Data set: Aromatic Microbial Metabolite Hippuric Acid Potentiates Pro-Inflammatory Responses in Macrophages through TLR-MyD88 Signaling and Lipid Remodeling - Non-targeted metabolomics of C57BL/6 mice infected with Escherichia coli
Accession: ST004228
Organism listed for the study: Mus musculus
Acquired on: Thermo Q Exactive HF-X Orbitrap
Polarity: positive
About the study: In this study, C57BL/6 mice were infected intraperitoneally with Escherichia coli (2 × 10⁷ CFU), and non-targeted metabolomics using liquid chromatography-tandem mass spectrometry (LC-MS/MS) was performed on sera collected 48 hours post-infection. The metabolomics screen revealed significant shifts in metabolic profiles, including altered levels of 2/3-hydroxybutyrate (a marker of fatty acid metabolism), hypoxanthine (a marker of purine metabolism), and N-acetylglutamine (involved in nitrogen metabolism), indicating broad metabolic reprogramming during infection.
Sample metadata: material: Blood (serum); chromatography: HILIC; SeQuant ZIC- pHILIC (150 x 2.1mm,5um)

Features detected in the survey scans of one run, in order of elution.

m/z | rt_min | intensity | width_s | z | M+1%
109.101 | 19.27 | 3.8e6 | 22 | 1 | 8
91.054 | 19.27 | 3.2e6 | 40 | - | -
278.248 | 19.27 | 1.7e6 | 13 | - | -
155.107 | 19.27 | 1.6e6 | 27 | 1 | 8
263.237 | 19.27 | 1.0e6 | 10 | 1 | 20
200.201 | 19.27 | 9.5e5 | 11 | 1 | 11
95.086 | 19.27 | 9.4e5 | 19 | - | -
391.285 | 19.27 | 8.5e5 | 16 | - | -
107.049 | 19.27 | 7.3e5 | 21 | - | -
209.190 | 19.27 | 6.9e5 | 17 | - | -
327.079 | 19.27 | 5.5e5 | 13 | - | -
383.141 | 19.27 | 4.8e5 | 13 | 1 | 23
166.087 | 19.27 | 4.7e5 | 14 | - | -
191.180 | 19.27 | 4.6e5 | 18 | - | -
297.290 | 19.27 | 4.4e5 | 10 | - | -
270.280 | 19.27 | 4.0e5 | 14 | - | -
173.118 | 19.27 | 3.8e5 | 27 | - | -
121.029 | 19.27 | 3.5e5 | 17 | - | -
224.201 | 19.27 | 3.5e5 | 13 | - | -
254.248 | 19.27 | 3.2e5 | 13 | - | -
198.186 | 19.27 | 3.1e5 | 16 | - | -
173.165 | 19.27 | 3.0e5 | 14 | - | -
105.070 | 19.27 | 3.0e5 | 22 | - | -
321.316 | 19.27 | 2.9e5 | 11 | - | -
245.227 | 19.27 | 2.7e5 | 7 | - | -
177.128 | 19.27 | 2.7e5 | 18 | - | -
298.913 | 19.27 | 2.7e5 | 34 | - | -
305.252 | 19.27 | 2.6e5 | 16 | - | -
325.249 | 19.27 | 2.6e5 | 18 | - | -
170.118 | 19.27 | 2.4e5 | 18 | - | -
244.228 | 19.27 | 2.3e5 | 15 | - | -
154.123 | 19.27 | 2.3e5 | 17 | - | -
447.348 | 19.27 | 2.3e5 | 15 | - | -
250.087 | 19.27 | 2.2e5 | 14 | - | -
226.181 | 19.27 | 2.1e5 | 17 | - | -
277.217 | 19.27 | 2.0e5 | 17 | - | -
379.239 | 19.27 | 2.0e5 | 10 | - | -
275.259 | 19.27 | 1.9e5 | 15 | - | -
336.327 | 19.27 | 1.9e5 | 11 | - | -
265.253 | 19.27 | 1.9e5 | 9 | - | -
196.170 | 19.27 | 1.8e5 | 11 | - | -
131.086 | 19.27 | 1.7e5 | 21 | - | -
181.159 | 19.27 | 1.6e5 | 16 | - | -
208.170 | 19.27 | 1.6e5 | 10 | - | -
163.148 | 19.27 | 1.6e5 | 25 | - | -
220.170 | 19.27 | 1.5e5 | 6 | - | -
248.201 | 19.27 | 1.4e5 | 6 | - | -
272.259 | 19.27 | 1.4e5 | 11 | - | -
195.066 | 19.27 | 1.4e5 | 140 | - | -
293.175 | 19.27 | 1.4e5 | 10 | - | -
229.180 | 19.27 | 1.3e5 | 18 | - | -
255.232 | 19.27 | 1.3e5 | 21 | - | -
241.217 | 19.27 | 1.3e5 | 21 | - | -
223.206 | 19.27 | 1.3e5 | 21 | - | -
285.222 | 19.27 | 1.3e5 | 18 | - | -
151.148 | 19.27 | 1.2e5 | 17 | - | -
151.028 | 19.27 | 1.2e5 | 16 | - | -
97.101 | 19.27 | 1.2e5 | 73 | - | -
129.070 | 19.27 | 1.2e5 | 10 | - | -
152.107 | 19.27 | 1.2e5 | 18 | - | -
301.217 | 19.27 | 1.1e5 | 11 | - | -
247.227 | 19.27 | 1.1e5 | 17 | - | -
256.264 | 19.29 | 2.1e6 | 11 | 1 | 20
228.233 | 19.29 | 1.6e6 | 11 | 1 | 16
168.139 | 19.29 | 9.5e5 | 15 | 1 | 13
122.097 | 19.29 | 9.4e5 | 18 | - | -
284.295 | 19.29 | 5.9e5 | 10 | - | -
310.311 | 19.29 | 4.2e5 | 8 | - | -
242.918 | 19.29 | 4.2e5 | 25 | - | -
532.440 | 19.29 | 4.0e5 | 26 | - | -
156.139 | 19.29 | 3.7e5 | 21 | - | -
663.455 | 19.29 | 3.7e5 | 6 | 1 | 37
355.369 | 19.29 | 3.4e5 | 10 | 1 | 36
273.222 | 19.29 | 3.2e5 | 14 | - | -
433.332 | 19.29 | 3.0e5 | 11 | - | -
441.298 | 19.29 | 2.8e5 | 10 | 1 | 45
191.143 | 19.29 | 2.2e5 | 14 | - | -
680.481 | 19.29 | 2.2e5 | 8 | - | -
175.149 | 19.29 | 2.0e5 | 19 | - | -
360.324 | 19.29 | 2.0e5 | 9 | - | -
117.070 | 19.29 | 1.8e5 | 18 | - | -
271.206 | 19.29 | 1.8e5 | 17 | - | -
179.143 | 19.29 | 1.8e5 | 13 | - | -
204.088 | 19.29 | 1.8e5 | 11 | - | -
165.128 | 19.29 | 1.7e5 | 17 | - | -
187.145 | 19.29 | 1.7e5 | 21 | - | -
366.373 | 19.29 | 1.7e5 | 7 | - | -
125.071 | 19.29 | 1.5e5 | 21 | - | -
261.160 | 19.29 | 1.4e5 | 23 | - | -
238.181 | 19.29 | 1.4e5 | 17 | - | -
287.237 | 19.29 | 1.4e5 | 22 | - | -
242.248 | 19.29 | 1.4e5 | 6 | - | -
214.181 | 19.29 | 1.4e5 | 18 | - | -
273.185 | 19.29 | 1.3e5 | 6 | - | -
405.300 | 19.29 | 1.3e5 | 13 | - | -
138.092 | 19.29 | 1.3e5 | 31 | - | -
216.196 | 19.29 | 1.2e5 | 6 | - | -
354.908 | 19.29 | 1.2e5 | 23 | - | -
299.306 | 19.29 | 1.2e5 | 11 | - | -
84.584 | 19.29 | 1.2e5 | 5 | - | -
